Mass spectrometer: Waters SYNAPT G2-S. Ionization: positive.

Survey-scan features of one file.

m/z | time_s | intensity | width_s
335.074 | 138 | 1.8e3 | 24
363.104 | 138 | 1.6e3 | 37
328.119 | 142 | 1.6e3 | 29
219.101 | 142 | 1.5e3 | 69
351.142 | 142 | 1.4e3 | 25
167.107 | 142 | 1.3e3 | 54
323.111 | 142 | 1.2e3 | 45
203.070 | 142 | 1.2e3 | 45
276.086 | 147 | 1.8e3 | 32
435.090 | 147 | 1.7e3 | 20
453.172 | 147 | 1.6e3 | 29
419.098 | 147 | 1.4e3 | 29
479.153 | 147 | 1.1e3 | 32
417.172 | 147 | 9.0e2 | 36
277.105 | 150 | 1.4e3 | 37
291.121 | 150 | 1.2e3 | 37
465.173 | 150 | 1.2e3 | 29
237.110 | 150 | 1.1e3 | 49
331.136 | 150 | 9.6e2 | 42
109.101 | 150 | 7.6e2 | 42
371.130 | 155 | 1.8e3 | 49
249.111 | 155 | 1.7e3 | 74
303.085 | 155 | 1.7e3 | 54
279.093 | 155 | 1.3e3 | 29
445.145 | 155 | 1.3e3 | 22
309.166 | 155 | 9.1e2 | 32
257.082 | 155 | 8.8e2 | 33
247.095 | 159 | 1.7e3 | 44
455.187 | 159 | 1.5e3 | 32
451.157 | 159 | 1.0e3 | 50
317.102 | 159 | 8.6e2 | 37
263.127 | 159 | 8.3e2 | 37
133.065 | 163 | 1.4e3 | 37
343.137 | 163 | 1.2e3 | 42
163.112 | 163 | 1.1e3 | 65
173.096 | 163 | 9.9e2 | 37
223.132 | 163 | 9.3e2 | 29
175.112 | 163 | 8.2e2 | 65
203.107 | 163 | 6.3e2 | 85
178.086 | 163 | 4.9e2 | 24
235.095 | 167 | 1.7e3 | 53
253.142 | 167 | 1.2e3 | 42
429.117 | 167 | 1.0e3 | 28
417.114 | 167 | 8.6e2 | 37
175.075 | 167 | 8.2e2 | 32
141.070 | 167 | 7.1e2 | 49
428.160 | 167 | 6.7e2 | 54
123.117 | 171 | 7.8e2 | 45
241.045 | 171 | 7.5e2 | 32
180.068 | 175 | 1.4e3 | 32
388.233 | 175 | 1.1e3 | 20
151.112 | 175 | 8.1e2 | 42
335.145 | 175 | 7.9e2 | 40
161.133 | 175 | 7.8e2 | 33
323.145 | 179 | 1.7e3 | 21
396.167 | 179 | 1.1e3 | 29
145.065 | 179 | 7.6e2 | 25
193.049 | 179 | 7.4e2 | 21
307.152 | 179 | 6.8e2 | 60
357.185 | 179 | 5.0e2 | 25
195.087 | 179 | 4.7e2 | 81
265.143 | 184 | 1.4e3 | 20
196.095 | 184 | 1.4e3 | 28
287.090 | 184 | 6.2e2 | 24
221.154 | 184 | 5.4e2 | 70
469.167 | 187 | 1.7e3 | 74
219.138 | 187 | 1.6e3 | 20
159.117 | 187 | 1.4e3 | 54
173.133 | 187 | 1.3e3 | 40
135.044 | 187 | 1.1e3 | 20
421.105 | 187 | 8.3e2 | 15
132.081 | 187 | 8.2e2 | 24
159.081 | 187 | 5.6e2 | 25
319.132 | 192 | 9.6e2 | 24
305.105 | 192 | 9.1e2 | 32
289.103 | 192 | 6.8e2 | 20
153.055 | 192 | 6.5e2 | 37
454.210 | 192 | 4.8e2 | 41
239.957 | 195 | 3.9e2 | 52
117.959 | 195 | 3.9e2 | 57
259.095 | 199 | 8.0e2 | 60
223.062 | 199 | 6.2e2 | 25
269.135 | 204 | 1.3e3 | 23
316.212 | 204 | 1.3e3 | 37
443.153 | 204 | 1.2e3 | 45
129.067 | 204 | 9.6e2 | 61
257.081 | 204 | 8.0e2 | 23
173.076 | 204 | 6.6e2 | 20
469.181 | 204 | 4.1e2 | 28
164.071 | 204 | 3.7e2 | 23
138.989 | 204 | 2.7e2 | 40
330.136 | 207 | 1.3e3 | 20
219.064 | 207 | 8.5e2 | 32
225.123 | 207 | 7.3e2 | 33
339.141 | 207 | 5.1e2 | 28
110.975 | 207 | 4.9e2 | 80
389.117 | 207 | 4.7e2 | 45
225.080 | 207 | 4.4e2 | 40
297.075 | 207 | 4.3e2 | 28
165.022 | 207 | 4.3e2 | 40
401.141 | 212 | 1.5e3 | 21
285.130 | 212 | 9.2e2 | 35
471.219 | 215 | 1.5e3 | 32
465.135 | 215 | 8.6e2 | 60
165.055 | 215 | 8.3e2 | 40
209.928 | 215 | 6.5e2 | 52
505.125 | 215 | 5.8e2 | 20
261.131 | 215 | 4.9e2 | 33
227.884 | 215 | 4.2e2 | 41
193.916 | 215 | 4.0e2 | 20
499.110 | 215 | 3.9e2 | 25
103.956 | 215 | 3.4e2 | 57
184.885 | 220 | 5.1e2 | 28
191.933 | 220 | 3.7e2 | 45
233.117 | 224 | 1.3e3 | 17
426.147 | 224 | 1.3e3 | 25
358.223 | 224 | 1.2e3 | 33
199.181 | 224 | 1.0e3 | 37
303.082 | 224 | 9.8e2 | 23
411.126 | 224 | 7.3e2 | 37
243.101 | 224 | 3.1e2 | 28
397.147 | 227 | 1.8e3 | 20
191.143 | 227 | 1.7e3 | 24
313.162 | 227 | 1.5e3 | 25
367.138 | 227 | 1.3e3 | 28
421.111 | 227 | 9.2e2 | 33
463.157 | 227 | 5.7e2 | 25
304.117 | 227 | 3.6e2 | 37
379.136 | 232 | 1.1e3 | 28
209.939 | 232 | 7.9e2 | 68
244.095 | 232 | 6.7e2 | 33
131.951 | 232 | 5.7e2 | 52
269.910 | 232 | 5.3e2 | 60
471.184 | 235 | 1.7e3 | 17
399.163 | 235 | 1.7e3 | 20
523.253 | 235 | 7.0e2 | 33
459.122 | 235 | 4.3e2 | 32
133.065 | 240 | 1.8e3 | 21
271.152 | 240 | 1.7e3 | 12
303.121 | 240 | 1.3e3 | 24
531.143 | 240 | 1.1e3 | 20
357.154 | 240 | 5.1e2 | 33
222.959 | 240 | 4.6e2 | 45
156.891 | 240 | 3.4e2 | 36
457.204 | 244 | 1.7e3 | 45
135.081 | 248 | 1.6e3 | 15
413.141 | 248 | 1.2e3 | 48
353.117 | 248 | 1.1e3 | 37
407.107 | 248 | 1.1e3 | 37
131.086 | 248 | 9.5e2 | 28
141.070 | 248 | 8.2e2 | 37
161.133 | 248 | 7.4e2 | 40
214.986 | 248 | 7.3e2 | 89
151.112 | 248 | 6.6e2 | 61
319.151 | 248 | 3.7e2 | 40
163.112 | 252 | 1.8e3 | 17
201.128 | 252 | 1.7e3 | 20
123.081 | 252 | 1.7e3 | 28
141.019 | 252 | 1.7e3 | 24
284.071 | 252 | 1.7e3 | 20
223.133 | 252 | 1.7e3 | 28
165.127 | 252 | 1.6e3 | 33
205.123 | 252 | 1.5e3 | 15
232.997 | 252 | 1.5e3 | 40
579.159 | 252 | 1.5e3 | 28
159.117 | 252 | 1.4e3 | 28
367.145 | 252 | 1.4e3 | 32
209.115 | 252 | 1.4e3 | 33
147.117 | 252 | 1.3e3 | 28
128.062 | 252 | 1.1e3 | 28
171.081 | 252 | 1.1e3 | 24
273.169 | 252 | 8.4e2 | 25
189.128 | 252 | 8.3e2 | 41
183.117 | 252 | 8.3e2 | 32
145.064 | 252 | 8.0e2 | 25
203.144 | 252 | 7.0e2 | 37
157.101 | 252 | 6.8e2 | 28
158.997 | 252 | 6.5e2 | 28
167.975 | 252 | 6.4e2 | 37
179.107 | 252 | 6.1e2 | 45
371.130 | 252 | 5.7e2 | 44
187.075 | 252 | 5.6e2 | 60
331.115 | 252 | 4.7e2 | 28
469.201 | 256 | 1.4e3 | 24
132.081 | 256 | 1.3e3 | 15
251.095 | 256 | 7.1e2 | 17
187.127 | 256 | 4.1e2 | 89
387.161 | 260 | 1.7e3 | 25
211.132 | 260 | 7.5e2 | 21
154.966 | 264 | 9.4e2 | 72
356.242 | 264 | 8.6e2 | 23
113.940 | 264 | 7.7e2 | 43
152.985 | 264 | 7.4e2 | 125
180.982 | 264 | 5.9e2 | 32
399.167 | 269 | 5.7e2 | 36
473.201 | 269 | 4.4e2 | 33
179.917 | 269 | 4.2e2 | 84
138.991 | 269 | 4.1e2 | 48
221.116 | 269 | 4.1e2 | 44
266.916 | 269 | 3.4e2 | 72
